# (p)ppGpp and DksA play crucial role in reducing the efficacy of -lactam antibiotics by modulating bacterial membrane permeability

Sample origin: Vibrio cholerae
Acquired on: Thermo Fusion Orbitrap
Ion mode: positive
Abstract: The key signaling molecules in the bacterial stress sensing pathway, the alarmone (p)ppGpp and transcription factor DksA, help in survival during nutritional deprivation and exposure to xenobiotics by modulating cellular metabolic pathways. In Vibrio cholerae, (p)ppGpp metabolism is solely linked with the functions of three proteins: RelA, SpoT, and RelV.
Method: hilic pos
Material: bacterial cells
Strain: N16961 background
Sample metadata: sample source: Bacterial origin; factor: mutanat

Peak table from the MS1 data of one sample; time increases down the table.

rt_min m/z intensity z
5.23 241.204 1.3e5 2
5.23 143.118 1.3e5 -
5.23 257.147 1.0e5 1
5.23 229.155 8.4e4 -
5.26 118.086 1.7e7 1
5.26 176.140 1.1e6 1
5.26 119.090 7.4e5 1
5.26 235.165 4.2e5 1
5.26 273.121 1.6e5 1
5.29 247.058 1.2e6 1
5.29 150.058 7.4e5 1
5.29 285.014 3.5e5 1
5.29 322.970 2.5e5 1
5.29 133.032 1.3e5 1
5.29 306.996 9.7e4 -
5.29 396.902 8.8e4 -
5.32 158.154 1.6e6 1
5.32 275.233 1.1e5 -
5.41 74.097 1.6e5 -
5.50 185.165 2.9e5 1
5.50 148.060 9.9e4 -
5.53 72.081 1.8e5 -
5.56 215.139 1.1e5 1
5.56 129.102 9.2e4 -
5.59 182.081 6.7e5 1
5.59 165.055 8.9e4 -
5.62 263.070 1.1e5 1
5.65 116.071 1.1e6 1
5.65 162.113 5.6e5 1
5.65 247.058 5.1e5 1
5.65 258.170 2.7e5 1
5.65 285.014 1.8e5 1
5.65 322.970 1.4e5 1
5.65 220.166 9.5e4 -
5.67 159.113 8.3e4 -
5.73 140.002 2.6e5 1
5.73 203.223 2.3e5 1
5.73 215.223 1.4e5 1
5.73 114.893 9.9e4 -
5.76 112.896 2.9e5 -
5.76 181.028 2.2e5 1
5.76 234.917 8.7e4 1
5.79 136.940 3.6e5 1
5.82 106.086 3.3e5 1
5.85 236.149 1.2e5 1
5.91 259.092 1.1e5 -
5.94 161.092 2.0e5 1
5.94 261.145 1.8e5 1
5.94 786.164 8.4e4 1
5.97 210.941 1.2e5 -
5.97 143.082 1.0e5 -
5.97 768.122 1.0e5 1
5.97 206.066 9.2e4 -
6.00 680.110 3.3e5 1
6.00 718.066 1.7e5 -
6.00 276.108 1.2e5 -
6.03 194.118 1.2e5 -
6.03 430.963 9.5e4 -
6.03 560.079 9.4e4 -
6.06 90.055 5.4e5 -
6.06 223.972 4.5e5 1
6.06 608.089 3.6e5 1
6.06 755.142 3.4e5 -
6.06 247.129 2.8e5 -
6.06 646.045 2.3e5 1
6.06 408.981 2.1e5 -
6.06 207.998 2.0e5 -
6.06 393.007 1.6e5 -
6.06 371.025 1.4e5 -
6.06 827.163 1.4e5 -
6.06 257.124 1.3e5 -
6.06 684.001 1.2e5 -
6.06 285.085 1.1e5 -
6.06 446.937 1.0e5 -
6.09 148.061 6.2e7 1
6.09 130.050 9.4e6 1
6.09 149.064 2.8e6 1
6.09 102.055 1.5e6 1
6.09 84.045 1.5e6 1
6.09 217.118 4.2e5 1
6.09 186.016 3.0e5 1
6.09 308.091 1.9e5 1
6.09 104.107 1.5e5 -
6.09 295.114 1.3e5 -
6.09 346.047 9.7e4 -
6.09 131.034 9.7e4 -
6.12 175.071 1.8e6 1
6.12 287.064 3.1e5 -
6.12 249.108 2.6e5 1
6.12 243.109 1.5e5 -
6.12 148.038 1.4e5 -
6.12 187.108 1.4e5 -
6.12 231.097 1.3e5 -
6.12 584.089 8.9e4 -
6.12 146.081 8.9e4 -
6.15 381.080 1.5e6 1
6.15 162.076 3.7e5 -
6.15 120.066 3.1e5 -
6.15 808.357 1.3e5 -
6.15 253.130 9.4e4 1
6.15 76.076 9.0e4 -
6.15 365.106 8.5e4 -
6.18 162.113 1.2e6 1
6.18 235.093 4.5e5 1
6.18 273.048 3.4e5 -
6.18 217.082 2.9e5 -
6.18 348.070 2.4e5 1
6.18 315.059 9.6e4 -
6.21 277.103 2.5e5 -
6.21 173.092 1.6e5 -
6.21 173.021 1.2e5 -
6.21 285.119 9.8e4 1
6.21 136.062 9.7e4 -
6.21 198.124 9.5e4 -
6.21 182.092 8.8e4 -
6.24 245.113 6.6e5 1
6.24 204.087 5.0e5 1
6.24 275.135 2.8e5 1
6.24 340.019 2.1e5 1
6.24 166.053 1.6e5 -
6.24 186.076 1.1e5 -
6.24 484.117 9.2e4 -
6.24 217.130 9.1e4 -
6.27 247.129 1.2e6 1
6.27 203.103 4.8e5 1
6.27 233.113 1.6e5 1
6.27 292.114 9.4e4 -
6.29 147.076 3.0e6 1
6.29 104.071 7.8e5 1
6.29 109.029 1.9e5 1
6.29 87.044 1.7e5 -
6.29 86.060 8.3e4 -
6.32 273.037 1.7e5 1
6.32 329.003 8.4e4 -
6.32 219.005 8.4e4 -
6.35 189.123 3.3e6 1
6.35 261.037 1.5e6 1
6.35 243.027 1.2e6 1
6.35 298.993 9.0e5 1
6.35 122.081 7.4e5 1
6.35 133.061 3.3e5 -
6.35 559.023 2.5e5 1
6.35 258.110 2.5e5 -
6.35 360.150 2.1e5 1
6.35 283.019 1.9e5 1
6.35 381.079 1.6e5 -
6.35 175.108 1.6e5 -
6.35 613.159 1.5e5 1
6.35 596.979 1.3e5 1
6.35 106.050 1.1e5 -
6.35 603.153 1.0e5 -
6.35 503.056 8.3e4 -
6.35 268.085 8.1e4 -
6.38 216.063 2.9e6 1
6.38 278.064 9.5e5 1
6.38 225.016 7.1e5 1
6.38 521.067 6.1e5 1
6.38 476.093 4.8e5 -
6.38 198.053 3.8e5 -
6.38 127.039 3.4e5 1
6.38 98.984 2.7e5 -
6.38 514.049 2.4e5 1
6.38 207.005 2.2e5 1
6.38 293.098 1.0e5 -
6.38 774.079 8.0e4 -
6.41 254.019 3.6e5 1
6.41 176.103 3.1e5 -
6.41 159.076 1.1e5 -
6.44 156.077 6.9e5 1
6.44 462.220 4.4e5 1
6.44 291.130 1.8e5 1
6.44 500.175 1.0e5 -
6.47 336.949 1.7e5 1
6.47 391.182 1.6e5 1
6.47 434.926 1.2e5 1
6.47 266.106 8.1e4 -
6.50 427.095 8.1e4 1
6.53 174.896 2.3e5 -
6.53 310.829 1.1e5 -
6.56 216.171 3.4e5 1
6.62 212.852 1.2e5 -
6.71 522.203 1.3e6 1
6.71 543.132 5.3e5 1
6.71 106.086 2.5e5 -
6.71 487.166 1.6e5 1
6.71 527.158 1.4e5 1
6.71 325.113 1.2e5 1
6.71 505.176 1.0e5 1
6.71 679.065 9.2e4 1
6.71 203.223 8.8e4 1
6.74 131.118 1.9e6 1
6.74 114.092 7.9e5 1
6.80 117.102 1.1e5 1
6.83 193.143 1.1e5 -
6.86 278.269 2.2e5 -
6.86 262.246 9.0e4 -
6.92 684.256 5.4e5 1
6.92 705.185 2.6e5 1
6.92 191.103 1.7e5 -
6.92 667.229 1.5e5 1
